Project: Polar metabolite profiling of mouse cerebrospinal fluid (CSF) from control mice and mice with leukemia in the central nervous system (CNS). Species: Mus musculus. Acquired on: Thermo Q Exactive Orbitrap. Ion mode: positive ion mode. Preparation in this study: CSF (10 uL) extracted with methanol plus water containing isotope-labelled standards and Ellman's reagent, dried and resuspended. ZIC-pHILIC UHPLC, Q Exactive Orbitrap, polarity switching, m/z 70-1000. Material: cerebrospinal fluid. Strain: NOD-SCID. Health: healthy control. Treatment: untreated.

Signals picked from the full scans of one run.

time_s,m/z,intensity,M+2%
121,296.104,3.3e6,-
121,632.383,3.2e6,-
121,656.383,3.1e6,-
121,696.434,3.1e6,-
122,520.331,5.2e7,7
122,289.211,1.5e7,-
122,238.115,8.1e6,-
122,238.196,6.7e6,30
122,456.279,5.8e6,-
122,240.083,5.7e6,-
122,382.242,5.1e6,-
122,241.093,4.2e6,-
122,403.279,3.6e6,-
122,152.026,3.0e6,-
124,238.099,3.2e9,32
124,432.279,1.3e8,3
124,476.305,8.6e7,5
124,220.088,1.9e7,-
124,222.085,6.7e6,-
124,412.253,4.2e6,-
124,274.200,4.2e6,-
124,630.300,3.3e6,-
124,415.253,3.1e6,-
125,125.015,9.2e7,28
125,343.294,6.6e7,2
125,238.111,2.1e7,101
125,240.231,1.0e7,-
125,238.082,8.0e6,-
125,235.089,7.9e6,-
125,237.999,6.8e6,-
125,163.031,6.7e6,-
125,416.284,5.0e6,-
125,238.118,4.0e6,-
125,393.208,3.4e6,-
125,460.310,3.2e6,-
125,183.101,3.1e6,-
127,388.253,1.3e8,3
127,228.159,5.8e7,-
127,166.041,1.8e7,29
127,238.089,1.5e7,-
127,371.226,7.5e6,-
127,240.085,5.0e6,-
127,238.004,4.5e6,-
127,249.115,4.1e6,-
127,226.179,3.7e6,-
127,165.046,3.2e6,-
128,344.227,1.2e8,2
128,327.200,1.8e7,-
128,372.258,6.0e6,-
128,189.046,4.6e6,-
130,300.201,6.9e7,33
130,315.263,4.9e7,-
130,179.062,4.1e7,32
130,283.174,4.0e7,-
130,350.116,2.8e7,-
130,212.200,9.0e6,-
130,328.232,8.2e6,-
130,224.093,4.0e6,-
130,305.156,3.3e6,-
130,402.232,3.3e6,-
132,207.057,1.4e8,29
132,287.232,9.5e7,-
132,239.148,4.5e7,-
132,184.169,2.1e7,-
132,256.175,1.1e7,-
132,464.990,5.6e6,-
132,224.071,5.2e6,-
132,462.224,3.3e6,-
133,224.083,6.9e8,33
133,284.206,6.3e6,-
133,222.068,6.2e6,35
135,254.093,1.4e8,32
135,224.095,5.3e6,-
135,206.073,5.0e6,-
138,235.099,1.5e7,29
140,265.109,2.3e7,32
140,137.071,1.6e7,-
143,295.120,4.3e7,30
143,195.122,3.3e7,-
143,114.091,5.4e6,-
143,221.122,3.8e6,-
144,221.110,5.3e8,4
144,237.105,2.2e7,-
144,83.060,6.5e6,-
144,222.109,3.3e6,-
146,240.078,2.4e8,32
146,209.072,3.8e6,-
146,205.041,3.8e6,36
146,223.051,3.6e6,-
148,239.066,2.2e7,-
148,195.057,1.3e7,29
148,177.046,5.2e6,30
149,167.081,1.8e8,-
149,121.076,2.0e7,-
149,190.097,6.2e6,-
151,149.071,1.8e7,-
152,325.130,5.2e6,-
152,244.128,4.3e6,-
154,125.071,8.8e6,-
154,251.094,4.1e6,-
154,97.076,3.9e6,-
159,259.201,8.9e6,-
159,281.104,4.9e6,37
160,116.016,9.0e6,-
162,151.096,1.7e7,4
162,168.123,3.9e6,-
164,95.060,5.9e6,-
164,100.076,3.7e6,-
165,240.133,6.0e6,-
165,251.102,4.3e6,-
167,197.092,6.9e6,-
168,311.115,6.3e6,31
170,202.180,2.3e7,-
170,202.107,5.7e6,-
170,169.097,4.8e6,-
170,187.060,3.8e6,-
170,111.055,3.7e6,-
172,158.117,3.5e6,-
173,96.044,4.0e6,-
178,159.113,3.6e6,-
180,155.081,1.2e8,-
180,74.096,2.4e7,-
180,83.060,2.0e7,-
180,156.065,1.4e7,-
180,137.071,1.0e7,-
180,102.055,7.7e6,-
180,142.086,6.5e6,-
180,166.097,3.7e6,-
183,123.055,8.6e7,-
183,134.081,3.5e6,-
184,212.055,7.7e6,-
184,238.118,4.0e6,-
186,288.191,5.1e7,2
186,153.066,1.4e7,-
186,167.093,6.5e6,-
186,168.065,6.3e6,-
186,97.076,4.9e6,-
186,171.113,3.5e6,-
188,417.020,1.5e7,8
189,202.118,4.5e6,-
189,141.066,4.5e6,-
191,144.982,9.5e6,44
191,288.155,3.5e6,-
192,232.081,4.9e6,-
194,313.102,7.9e6,-
196,228.134,3.1e6,-
197,148.097,4.1e6,-
199,113.071,1.6e7,-
199,130.086,4.0e6,-
200,126.055,4.0e6,-
205,142.050,9.2e6,-
207,216.134,2.3e7,-
207,343.130,1.8e7,3
207,199.107,6.5e6,-
207,189.123,5.3e6,-
207,354.156,4.2e6,-
207,342.133,4.2e6,-
210,127.086,7.4e7,-
210,172.096,3.8e6,-
212,114.074,1.6e7,-
212,149.071,6.3e6,-
213,185.092,2.1e8,1
213,206.102,3.4e7,-
213,188.091,1.8e7,-
213,158.081,3.4e6,-
215,128.070,1.2e7,-
215,145.097,1.0e7,-
215,176.091,6.2e6,-
215,111.044,5.7e6,17
216,113.071,3.4e8,-
216,198.076,7.2e6,-
216,288.693,3.5e6,-
219,95.060,1.1e7,-
224,118.122,9.6e6,-
227,450.932,8.5e6,15
227,477.949,4.4e6,19
227,269.046,3.0e6,-
229,131.034,3.7e6,-
229,121.039,3.4e6,-
231,168.065,6.8e6,-
232,171.076,6.9e6,-
232,150.076,5.3e6,-
232,186.076,4.4e6,-
232,134.081,4.1e6,-
235,150.112,8.6e6,-
240,343.113,1.4e7,3
242,268.103,2.0e7,1
242,157.097,6.2e6,-
243,172.060,1.4e8,1
243,445.977,8.2e7,12
243,257.076,6.4e7,1
243,154.050,6.3e6,-
243,213.087,4.0e6,-
243,474.008,3.2e6,-
245,83.060,5.5e6,-
245,200.091,3.5e6,7
246,192.086,6.0e6,-
250,290.170,4.6e6,-
251,180.086,1.6e7,-
251,215.102,1.1e7,-
